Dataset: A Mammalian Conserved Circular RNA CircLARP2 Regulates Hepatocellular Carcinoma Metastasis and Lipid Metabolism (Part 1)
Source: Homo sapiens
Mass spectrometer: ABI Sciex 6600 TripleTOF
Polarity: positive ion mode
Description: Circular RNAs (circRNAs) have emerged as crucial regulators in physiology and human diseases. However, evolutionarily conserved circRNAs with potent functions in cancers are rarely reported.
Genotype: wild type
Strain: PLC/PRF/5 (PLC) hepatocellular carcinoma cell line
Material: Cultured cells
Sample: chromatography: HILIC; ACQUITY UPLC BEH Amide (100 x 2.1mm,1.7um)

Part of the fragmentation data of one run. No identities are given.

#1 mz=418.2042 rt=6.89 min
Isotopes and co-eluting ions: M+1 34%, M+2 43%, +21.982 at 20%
[70.0597,50]
[134.0243,50]
[156.0791,50]
[175.1089,50]
[254.1228,50]
[255.0981,50]
[257.0342,50]
[263.0732,100]
[272.1207,50]
[365.1870,50]
[374.2085,50]
[376.1818,100]
[384.1465,50]
[400.1745,50]
[400.2082,100]

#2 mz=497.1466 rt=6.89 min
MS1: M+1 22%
[275.0912,4]
[283.1696,4]
[453.0816,4]
[479.1150,4]
[479.1396,4]
[497.1429,100]

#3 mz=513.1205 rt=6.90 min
[89.0559,100]
[442.1884,100]

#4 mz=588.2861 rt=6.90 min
[70.0632,33]
[104.0510,67]
[213.1234,33]
[370.0556,33]
[513.1105,33]
[588.2788,100]

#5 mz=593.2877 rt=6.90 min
[193.1046,33]
[270.1008,33]
[593.2791,100]

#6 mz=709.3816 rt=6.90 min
[280.0780,6]
[709.3771,100]

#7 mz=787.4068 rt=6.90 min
[439.0971,9]
[528.2318,17]
[627.2820,17]
[627.3102,17]
[627.3384,9]
[698.3420,17]
[698.3606,9]
[743.4229,9]
[787.4157,100]

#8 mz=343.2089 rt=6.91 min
[187.1101,100]
[209.1378,100]
[263.1257,100]
[263.1394,100]
[272.1462,100]

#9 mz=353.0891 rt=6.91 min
[146.0170,100]
[200.0453,100]
[202.9136,100]

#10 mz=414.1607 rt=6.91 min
[110.0758,100]
[156.0756,100]
[186.0774,100]
[246.0938,100]
[286.1379,100]
[327.1093,100]
[397.2311,100]

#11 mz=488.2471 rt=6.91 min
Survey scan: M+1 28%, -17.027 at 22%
[227.1173,25]
[470.2152,25]
[470.2366,25]
[488.2442,100]

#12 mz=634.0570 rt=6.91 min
[134.0292,33]
[226.0850,33]
[310.0082,33]
[328.0070,67]
[328.0376,100]
[328.0478,33]
[522.0042,33]
[522.9838,67]
[536.0635,33]
[616.0146,33]
[616.0460,33]

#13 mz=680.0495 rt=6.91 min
[206.0543,25]
[296.0658,25]
[350.9985,100]
[351.0169,50]
[374.0210,50]
[412.9500,25]
[430.9639,25]
[544.9726,25]
[545.0021,50]
[545.0153,25]
[680.0411,100]

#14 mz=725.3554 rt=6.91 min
[725.2101,25]
[725.3160,50]
[725.3615,100]
[725.4409,38]
[725.4674,12]
[725.8384,12]

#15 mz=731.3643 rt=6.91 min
[377.0545,100]

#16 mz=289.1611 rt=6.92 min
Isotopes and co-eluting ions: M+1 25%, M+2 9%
[84.0777,100]
[88.0364,100]
[171.0768,50]
[175.1126,100]
[196.0704,50]
[213.0742,50]
[238.0700,50]
[272.1300,50]
[272.1416,50]

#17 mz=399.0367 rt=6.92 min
[56.0497,3]
[61.0078,3]
[97.0282,31]
[102.0554,19]
[136.0639,39]
[163.0440,7]
[189.0102,7]
[189.0314,7]
[220.9924,7]
[223.0128,10]
[250.0910,100]
[253.9884,7]
[254.9927,16]
[264.0793,7]
[296.0174,7]
[298.0809,7]
[298.0979,13]
[399.0368,21]

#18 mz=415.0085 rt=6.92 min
[119.0826,27]
[123.0515,45]
[143.0320,45]
[176.0585,9]
[178.0086,9]
[195.0387,18]
[212.0499,18]
[212.0642,27]
[220.0658,9]
[225.0825,27]
[226.0850,18]
[243.1049,27]
[269.0717,18]
[295.0898,100]
[312.1273,18]
[358.1294,27]
[397.1387,36]
[398.1335,18]

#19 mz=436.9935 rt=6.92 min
[126.0436,50]
[133.0565,50]
[144.0725,50]
[186.0736,50]
[216.0816,50]
[234.0994,100]
[295.0873,50]
[300.0493,100]
[317.0747,100]
[317.1023,100]
[402.0855,50]
[420.0823,50]
[420.1024,100]
[436.9972,50]

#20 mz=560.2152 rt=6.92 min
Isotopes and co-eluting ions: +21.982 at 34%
[70.0644,16]
[206.0543,32]
[243.1005,8]
[405.0213,8]
[459.1439,8]
[487.1363,8]
[560.2137,100]

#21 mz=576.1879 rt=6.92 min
[222.0255,20]
[503.0823,20]
[503.1138,40]
[576.1809,100]

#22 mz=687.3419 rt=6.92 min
[70.0632,15]
[129.0989,15]
[264.1387,15]
[412.2078,15]
[432.0673,15]
[436.2397,15]
[540.2688,15]
[608.2962,15]
[643.2981,15]
[687.3382,100]

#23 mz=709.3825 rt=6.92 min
[355.0910,12]
[540.7883,6]
[709.3809,100]

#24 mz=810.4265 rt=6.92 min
[709.3660,100]

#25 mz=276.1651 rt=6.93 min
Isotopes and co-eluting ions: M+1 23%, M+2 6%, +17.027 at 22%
[60.0501,20]
[70.0621,100]
[84.0417,20]
[97.0726,20]
[102.0498,20]
[112.0872,20]
[158.0888,20]
[175.1165,40]
[175.1221,20]
[213.1483,20]
[241.1328,20]
[259.1453,20]

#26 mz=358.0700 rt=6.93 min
[131.0398,50]
[179.0227,50]
[184.0646,50]
[234.0738,50]
[238.0074,100]
[341.0789,50]
[341.1100,50]

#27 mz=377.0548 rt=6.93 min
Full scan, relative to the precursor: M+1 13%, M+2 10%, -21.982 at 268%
[152.0242,6]
[152.0329,6]
[167.0427,50]
[199.0094,11]
[200.0336,11]
[201.0086,6]
[201.0266,34]
[201.0385,22]
[230.9882,11]
[232.0144,6]
[233.0044,34]
[256.9894,22]
[257.0007,17]
[257.0142,11]
[274.0367,34]
[275.0146,11]
[320.0446,36]
[377.0604,100]

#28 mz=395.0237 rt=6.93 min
[70.0645,100]
[175.0607,50]
[206.0868,50]

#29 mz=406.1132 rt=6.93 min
[70.0668,100]
[104.0497,33]
[285.1929,33]
[303.0755,33]
[313.1786,67]
[313.1911,100]
[313.2035,67]
[314.1816,33]
[314.1966,33]
[388.0900,67]
[406.1112,67]

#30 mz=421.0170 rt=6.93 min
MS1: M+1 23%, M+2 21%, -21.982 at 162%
[189.0181,37]
[221.0009,37]
[244.9820,18]
[254.9705,18]
[276.9779,18]
[340.0390,18]
[421.0193,100]

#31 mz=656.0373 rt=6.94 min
[350.0070,67]
[350.0280,33]
[351.0173,33]
[430.9672,33]
[437.1181,33]
[526.9639,33]
[526.9897,33]
[544.9600,33]
[544.9961,67]
[545.0256,33]
[656.0424,100]

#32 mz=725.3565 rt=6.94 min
[724.8929,13]
[725.0027,13]
[725.2032,13]
[725.2714,27]
[725.3206,80]
[725.3546,100]
[725.4303,53]
[725.4833,13]

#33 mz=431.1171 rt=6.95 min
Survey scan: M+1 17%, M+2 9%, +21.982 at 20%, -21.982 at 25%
[129.1006,15]
[311.0684,15]
[413.1446,15]
[415.1320,15]
[431.1160,100]

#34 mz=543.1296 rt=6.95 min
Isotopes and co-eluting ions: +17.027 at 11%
[265.0625,14]
[543.1376,100]

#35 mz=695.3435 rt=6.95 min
[483.1966,5]
[693.1869,5]
[695.3455,100]

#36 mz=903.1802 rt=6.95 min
[136.0624,12]
[330.0593,6]
[556.1175,6]
[572.3627,6]
[574.0887,18]
[574.1291,100]
[695.3529,6]
[768.1199,12]
[900.5236,6]
[903.1779,43]

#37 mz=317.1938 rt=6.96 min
[70.0644,100]
[138.9807,50]

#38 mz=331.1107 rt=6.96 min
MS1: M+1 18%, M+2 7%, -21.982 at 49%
[96.0383,25]
[98.9800,25]
[128.0235,25]
[138.0480,25]
[149.0673,25]
[226.0641,100]
[239.1012,25]
[257.1110,25]
[286.1024,50]
[287.1111,25]
[331.1144,50]

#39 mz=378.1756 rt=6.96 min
[110.0685,33]
[134.0943,33]
[134.1057,33]
[200.0435,67]
[202.0359,33]
[223.1074,100]
[234.0028,33]
[321.0358,33]

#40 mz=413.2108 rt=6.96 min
[110.0626,100]
[131.0413,100]
[213.9984,100]
[267.1116,100]

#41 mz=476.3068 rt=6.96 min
[89.0559,100]

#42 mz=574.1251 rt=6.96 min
[70.0668,100]
[136.0541,100]
[318.0190,50]
[574.1188,50]

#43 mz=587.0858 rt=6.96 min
[136.0558,25]
[426.9943,100]

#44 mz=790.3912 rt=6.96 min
[789.9222,33]
[790.0644,33]
[790.1039,33]
[790.2974,33]
[790.3290,33]
[790.3843,100]
[790.4081,67]
[790.4594,67]
[790.7044,67]

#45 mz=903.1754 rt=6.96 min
[136.0656,11]
[556.1172,11]
[556.1371,5]
[574.1289,100]
[574.1828,5]
[654.0928,5]
[768.1275,16]
[768.1431,11]
[813.1274,5]

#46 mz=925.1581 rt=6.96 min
[334.0332,13]
[461.0461,13]
[578.1055,26]
[596.0552,13]
[596.1067,100]
[921.9999,13]
[925.1602,53]

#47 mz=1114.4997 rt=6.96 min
[1111.0319,20]
[1114.4960,100]

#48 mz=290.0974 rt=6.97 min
[43.0146,50]
[70.0256,50]
[72.0783,50]
[87.0530,100]
[96.0424,50]
[112.0336,50]
[115.0446,100]
[116.0249,50]
[129.0606,50]
[139.0486,50]
[157.0551,50]
[242.2535,50]
[244.1008,50]

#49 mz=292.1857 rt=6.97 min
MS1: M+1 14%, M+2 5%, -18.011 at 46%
[70.0633,14]
[72.0783,68]
[84.0429,41]
[89.1023,14]
[120.0769,14]
[125.0643,14]
[126.0532,100]

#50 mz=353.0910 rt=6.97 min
[126.0516,100]
[131.9986,100]
[146.0154,100]
[206.0423,100]

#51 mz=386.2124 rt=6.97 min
[70.0656,33]
[88.0206,33]
[134.0211,33]
[136.0640,100]
[175.1202,33]

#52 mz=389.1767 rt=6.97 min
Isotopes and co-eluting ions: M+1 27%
[60.0545,8]
[70.0668,39]
[88.0378,31]
[100.0355,16]
[112.0856,24]
[115.0823,16]
[116.0688,24]
[158.0640,24]
[158.0905,59]
[175.1164,100]
[212.1032,24]
[213.0764,16]
[215.0646,24]
[235.9889,24]
[236.0019,24]
[255.1051,24]
[273.1209,31]
[274.1902,31]

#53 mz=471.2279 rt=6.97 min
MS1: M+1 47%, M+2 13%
[356.1618,50]
[384.1523,100]
[414.1962,50]

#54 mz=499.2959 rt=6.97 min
[482.2671,20]
[499.2918,100]

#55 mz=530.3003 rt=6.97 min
[200.0315,50]
[353.0816,100]
[513.1268,50]
[513.2701,50]
[528.6715,50]

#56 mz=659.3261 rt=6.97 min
[70.0633,15]
[460.2710,15]
[505.2756,15]
[642.3188,15]
[659.3287,100]

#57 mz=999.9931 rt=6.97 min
[999.5724,11]
[999.8478,11]
[999.8656,11]
[999.9278,43]
[999.9989,100]
[1000.1144,11]
[1000.2878,11]
[1000.3989,22]
[1000.4878,44]

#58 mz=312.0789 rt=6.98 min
[74.0966,33]
[110.0760,100]
[111.0660,33]
[137.0905,33]
[156.0758,33]

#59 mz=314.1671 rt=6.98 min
[212.1034,100]

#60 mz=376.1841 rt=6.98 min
[175.1240,100]
[376.1851,100]
